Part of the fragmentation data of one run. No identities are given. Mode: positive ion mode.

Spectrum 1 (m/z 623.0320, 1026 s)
mzs = np.array([455.9868, 477.9897, 540.0068, 623.0316])
intensities = np.array([36, 43, 85, 100])

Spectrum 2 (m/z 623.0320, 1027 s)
mzs = np.array([475.9942, 540.0072, 623.0314])
intensities = np.array([36, 66, 100])

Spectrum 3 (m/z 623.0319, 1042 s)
mzs = np.array([475.9937, 540.0036, 623.0327])
intensities = np.array([35, 86, 100])

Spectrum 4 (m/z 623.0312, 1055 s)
mzs = np.array([393.9713, 413.9788, 477.9901, 540.0052, 558.0170, 623.0314])
intensities = np.array([35, 38, 55, 81, 37, 100])

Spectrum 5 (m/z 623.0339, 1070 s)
mzs = np.array([125.9905, 393.9687, 540.0057, 623.0297])
intensities = np.array([25, 33, 65, 100])

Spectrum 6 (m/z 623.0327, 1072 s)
mzs = np.array([393.9719, 540.0074, 623.0308])
intensities = np.array([38, 94, 100])

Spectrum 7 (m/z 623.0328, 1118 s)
mzs = np.array([393.9713, 475.9934, 477.9891, 540.0060, 623.0310])
intensities = np.array([36, 43, 53, 100, 99])

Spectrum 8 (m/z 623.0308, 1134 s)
mzs = np.array([331.9528, 477.9910, 540.0078, 623.0336])
intensities = np.array([39, 36, 77, 100])

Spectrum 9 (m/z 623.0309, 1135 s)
mzs = np.array([393.9706, 477.9904, 540.0048, 623.0286])
intensities = np.array([43, 51, 93, 100])

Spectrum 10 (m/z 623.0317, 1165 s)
mzs = np.array([393.9700, 477.9886, 540.0026, 623.0321])
intensities = np.array([37, 60, 72, 100])

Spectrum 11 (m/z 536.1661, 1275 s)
mzs = np.array([73.0468, 147.0656, 149.0449, 167.0552, 225.0432, 281.0508, 282.0517, 299.0617, 300.0625, 326.9653, 344.9771, 503.1063, 519.1379, 536.1639])
intensities = np.array([40, 56, 52, 13, 12, 100, 24, 81, 21, 14, 15, 27, 16, 16])

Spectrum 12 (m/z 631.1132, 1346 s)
mzs = np.array([631.1121])
intensities = np.array([100])

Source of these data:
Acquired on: impact II
Run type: blank
Project: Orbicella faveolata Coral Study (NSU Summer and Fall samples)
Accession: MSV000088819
